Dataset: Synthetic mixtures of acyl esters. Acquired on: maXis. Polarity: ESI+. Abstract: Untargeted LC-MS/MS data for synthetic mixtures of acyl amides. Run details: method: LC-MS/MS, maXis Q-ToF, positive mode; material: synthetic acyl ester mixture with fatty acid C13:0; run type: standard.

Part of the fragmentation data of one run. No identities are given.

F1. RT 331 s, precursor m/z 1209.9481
337.2533:35; 355.2637:999; 356.2672:266; 357.2701:35; 373.2743:163; 374.2776:41; 569.4572:54

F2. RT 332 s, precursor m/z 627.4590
413.2662:828; 414.2704:219; 415.2737:33; 431.2763:61; 432.2821:26; 627.4601:999

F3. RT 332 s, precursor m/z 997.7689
355.2631:403; 356.2660:84; 373.2773:73; 413.2675:122; 627.4602:999; 628.4627:465; 629.4718:95

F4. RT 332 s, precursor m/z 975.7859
337.2526:41; 338.2572:30; 355.2630:999; 356.2678:294; 357.2687:43; 373.2743:128

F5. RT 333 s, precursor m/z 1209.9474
337.2528:36; 355.2635:999; 356.2668:262; 357.2698:31; 373.2740:161; 374.2772:43; 569.4566:55

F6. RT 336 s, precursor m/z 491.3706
181.0836:15; 183.0663:16; 184.9845:13; 189.0069:23; 193.1212:12; 265.1391:13; 272.2048:11; 278.1728:24; 279.1744:17; 291.1173:12; 321.2418:103; 322.2463:19; 488.3625:19; 488.4371:12; 489.3582:41; 489.4121:28; 491.3712:999

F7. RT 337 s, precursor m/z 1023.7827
184.1692:33; 355.2630:164; 356.2666:31; 413.2663:72; 427.2840:71; 625.4440:702; 626.4464:325; 627.4585:999; 628.4626:382; 629.4636:82

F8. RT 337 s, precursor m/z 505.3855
149.1326:9; 153.1251:9; 179.1059:10; 291.1971:8; 308.1871:11; 323.2553:29; 335.2169:10; 363.2543:9; 502.3768:11; 503.2981:10; 503.3757:16; 503.4512:9; 505.3860:999

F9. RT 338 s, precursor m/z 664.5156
209.1343:62; 211.1492:51; 213.1634:145; 225.1629:62; 227.1445:52; 229.1575:59; 261.1840:49; 265.1095:46; 267.1191:79; 269.1023:51; 273.1911:57; 337.2547:264; 338.2548:62; 355.2647:999; 356.2698:225; 357.2684:83; 369.2790:495; 370.2808:146; 373.2706:68; 420.3480:61; 609.4893:165; 610.4888:95

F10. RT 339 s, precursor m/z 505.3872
150.0666:20; 153.1269:29; 251.1237:23; 291.1927:28; 323.2557:175; 503.3279:26; 503.3696:61; 505.3853:999

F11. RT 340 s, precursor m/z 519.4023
209.0804:38; 209.1466:33; 219.0980:42; 219.2085:37; 223.0637:80; 224.0642:44; 225.0427:122; 226.0450:45; 235.1289:43; 239.1598:40; 263.2309:33; 299.0604:130; 321.2397:452; 322.2471:129; 517.3732:239; 519.4014:999

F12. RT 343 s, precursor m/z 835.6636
447.3442:141; 448.3490:139; 449.3489:40; 451.3400:999; 452.3432:273; 453.3467:40

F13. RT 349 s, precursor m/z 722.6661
149.1308:131; 153.1258:165; 157.1217:351; 163.1487:97; 167.1432:109; 171.1373:129; 177.1657:58; 181.1587:74; 185.1531:97; 199.1695:375; 303.3053:119; 321.3130:204; 322.3218:119; 326.3408:127; 337.2512:95; 338.3416:999; 339.3478:190; 340.3564:65; 355.2643:223; 397.3091:609; 398.3129:222; 720.9869:60

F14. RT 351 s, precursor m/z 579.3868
251.1256:329; 252.1292:48; 351.2510:196; 352.2536:38; 365.1940:264; 366.1980:49; 465.3191:466; 466.3222:117; 467.3271:19; 579.3867:999

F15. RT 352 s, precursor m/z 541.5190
153.1273:60; 209.0765:73; 215.2021:383; 219.2101:51; 223.0937:65; 233.1929:76; 233.2090:94; 237.2229:71; 247.2024:70; 255.2366:88; 269.1357:220; 270.1401:171; 271.2581:105; 343.2938:81; 351.1750:70; 405.3030:63; 406.3020:359; 407.2994:63; 538.3804:999; 539.3074:75; 539.3843:423; 539.4471:54

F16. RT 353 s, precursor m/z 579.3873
251.1256:381; 252.1289:51; 351.2513:235; 352.2551:49; 365.1941:264; 366.1977:54; 369.2781:22; 465.3186:474; 466.3201:134; 467.3269:29; 577.4067:22; 579.3862:999

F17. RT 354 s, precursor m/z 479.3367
163.1471:19; 179.1041:15; 197.1881:30; 264.1602:14; 267.1555:72; 268.1612:12; 268.2643:389; 269.2652:69; 285.2910:339; 286.2912:29; 309.2034:218; 310.2082:54; 323.2574:20; 349.2347:311; 350.2397:76; 351.2427:15; 477.3505:64; 479.3343:999

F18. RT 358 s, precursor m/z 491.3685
195.0986:43; 236.0495:63; 238.0426:40; 279.2154:41; 294.2526:127; 363.2450:42; 365.3323:36; 376.2147:37; 488.3620:138; 488.4271:42; 489.3483:69; 489.3972:51; 489.4333:58; 491.3728:999

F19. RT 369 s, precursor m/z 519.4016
165.0861:86; 197.0801:97; 211.0933:96; 235.0958:94; 255.1180:104; 306.2094:143; 323.2578:179; 345.1625:85; 516.4283:106; 517.3163:163; 517.3730:999; 519.3985:830

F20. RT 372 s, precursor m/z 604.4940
147.1167:39; 159.1162:50; 213.1633:54; 245.1532:56; 247.1697:39; 319.2440:41; 337.2526:66; 355.2636:999; 356.2665:220; 369.2784:49; 373.2736:47; 395.2560:206

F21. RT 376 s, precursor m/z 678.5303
213.1648:36; 227.1423:49; 319.2422:49; 337.2530:101; 369.2793:999; 370.2830:268; 371.2872:41; 387.2902:72

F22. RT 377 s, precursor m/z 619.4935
159.1158:59; 199.1478:53; 213.1638:69; 227.1443:64; 227.1797:64; 259.1696:62; 319.2426:77; 331.9539:87; 337.2522:124; 351.9600:66; 369.2790:999; 370.2818:282; 393.9721:192; 413.9789:139; 415.9731:129; 455.9876:174; 465.3203:59; 475.9949:205; 477.9906:331; 540.0062:984; 541.0054:81; 558.0154:358

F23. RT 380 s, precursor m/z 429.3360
145.1007:72; 147.1190:43; 156.1364:44; 159.1176:47; 161.1309:47; 183.1148:37; 185.1310:34; 199.1466:47; 211.1461:40; 212.2011:999; 213.1618:73; 213.2044:191; 227.1429:33; 227.1828:41; 230.2120:66; 231.2174:50; 241.1972:36; 245.1528:48; 303.2314:44; 337.2487:39; 411.3272:181; 412.3313:69

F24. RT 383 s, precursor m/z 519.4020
146.0602:65; 147.0639:9; 149.1322:7; 158.0602:148; 159.0623:19; 175.0863:38; 195.0990:84; 251.1255:27; 271.1631:11; 299.1935:6; 305.2070:9; 323.2562:16; 347.2959:6; 407.3134:31; 441.3463:11; 442.3550:8; 477.3675:6; 483.3516:6; 516.4412:8; 517.2703:6; 517.3738:52; 519.4022:999

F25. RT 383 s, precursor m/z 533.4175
165.0508:40; 179.0693:38; 181.0835:101; 209.0767:40; 239.0858:42; 317.1309:46; 319.2273:40; 320.2195:95; 321.2376:62; 347.2462:37; 477.4074:40; 489.3515:44; 492.3749:46; 531.2750:50; 531.3363:95; 531.3871:999; 533.4187:856

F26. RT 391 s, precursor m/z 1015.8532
175.1479:32; 177.1640:228; 178.1674:41; 195.1392:31; 195.1744:677; 196.1773:82; 197.1897:194; 201.1634:31; 213.1848:376; 214.1871:56; 215.1992:103; 275.1989:57; 339.2669:50; 357.2792:999; 358.2826:295; 359.2871:35; 1012.7010:38

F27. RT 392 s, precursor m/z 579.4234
155.0674:82; 221.1178:64; 241.2144:80; 269.1358:410; 270.1402:68; 367.2434:77; 405.3023:44; 447.3455:217; 448.3477:82; 537.3798:50; 538.3821:34; 576.4163:103; 577.3692:73; 577.3996:86; 577.4728:46; 579.4231:999

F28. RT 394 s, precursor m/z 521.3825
177.1633:26; 183.0999:23; 195.1732:21; 197.1143:24; 225.1488:18; 227.2025:17; 251.1620:54; 266.1740:15; 305.2086:10; 308.2207:30; 309.2039:218; 310.2051:31; 391.2815:303; 392.2849:83; 479.3726:39; 480.3754:16; 518.3743:26; 519.2955:10; 519.4019:81; 521.3845:999

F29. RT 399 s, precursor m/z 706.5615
159.1161:47; 213.1646:40; 227.1799:31; 245.1526:127; 319.2432:66; 337.2523:194; 338.2547:51; 355.2633:255; 356.2659:70; 397.3102:999; 398.3142:303; 399.3155:49; 415.3210:93; 416.3253:35

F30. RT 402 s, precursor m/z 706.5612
151.1478:34; 161.1305:31; 199.1461:41; 213.1648:35; 245.1552:176; 259.1741:46; 293.1335:41; 295.1152:150; 295.1536:42; 319.2432:56; 337.2508:196; 338.2576:72; 355.2618:202; 356.2643:45; 369.2761:34; 373.2717:34; 383.2076:68; 397.3105:999; 398.3147:300; 399.3171:49; 415.3243:117; 703.5674:31
